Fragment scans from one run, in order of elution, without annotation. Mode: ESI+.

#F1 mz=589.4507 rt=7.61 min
intense (over 40%):
589.452
faint (up to 10%):
587.433, 547.372, 409.363

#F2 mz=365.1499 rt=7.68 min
intense (over 40%):
365.151
moderate (10 to 40%):
335.203
faint (up to 10%):
303.197, 251.093, 233.084, 227.105, 207.060, 159.005, 133.106

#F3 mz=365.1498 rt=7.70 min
intense (over 40%):
365.150
faint (up to 10%):
363.236, 303.193, 243.101, 177.012, 107.089, 105.037

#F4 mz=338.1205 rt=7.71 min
intense (over 40%):
338.123, 98.978
moderate (10 to 40%):
215.033, 177.013, 159.001, 145.105, 135.120

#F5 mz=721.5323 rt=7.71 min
intense (over 40%):
721.533
faint (up to 10%):
719.512, 184.081

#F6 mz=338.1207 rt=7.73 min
intense (over 40%):
338.118, 177.013, 159.003, 116.989, 98.978
moderate (10 to 40%):
237.039, 159.125, 153.013, 147.123, 145.106, 135.002, 133.105, 131.090, 107.089, 105.038, 95.088
faint (up to 10%):
134.116

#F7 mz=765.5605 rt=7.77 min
intense (over 40%):
765.561
faint (up to 10%):
763.528, 762.548, 451.282, 355.295, 337.116

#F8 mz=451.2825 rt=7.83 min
intense (over 40%):
451.283
moderate (10 to 40%):
449.335, 435.341, 395.220, 233.163, 229.166, 205.167
faint (up to 10%):
449.275, 448.332, 448.293, 437.344, 436.343, 396.223, 383.339, 247.180, 239.158, 219.182, 215.149, 207.182, 189.172, 187.155, 163.119, 139.083, 133.092, 125.065, 121.105, 109.107, 89.063

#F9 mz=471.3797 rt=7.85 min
intense (over 40%):
471.381
moderate (10 to 40%):
363.185
faint (up to 10%):
469.362, 469.299, 456.359, 455.355, 454.357, 453.353, 453.289, 426.359, 425.352, 413.327, 384.347, 383.345, 308.127, 307.122, 261.120, 251.055, 229.172, 147.121, 121.105

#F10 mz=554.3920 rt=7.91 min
intense (over 40%):
554.391
faint (up to 10%):
552.876, 552.396, 551.395, 551.300, 497.224, 441.329, 389.262, 331.226, 327.210, 233.182, 177.119, 133.092, 117.095, 89.062

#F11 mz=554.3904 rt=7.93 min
intense (over 40%):
554.391
moderate (10 to 40%):
551.399
faint (up to 10%):
552.404, 552.319, 551.876, 551.319, 496.366, 447.307, 441.333, 441.166, 411.382, 389.256, 337.118, 327.212, 177.118, 157.107, 133.090, 117.094

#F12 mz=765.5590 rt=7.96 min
intense (over 40%):
765.557
moderate (10 to 40%):
449.317
faint (up to 10%):
763.538, 762.552, 762.488, 761.555, 451.321, 450.320, 337.116, 133.089

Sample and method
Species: Homo sapiens
Acquired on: impact
Material: Stool
Method: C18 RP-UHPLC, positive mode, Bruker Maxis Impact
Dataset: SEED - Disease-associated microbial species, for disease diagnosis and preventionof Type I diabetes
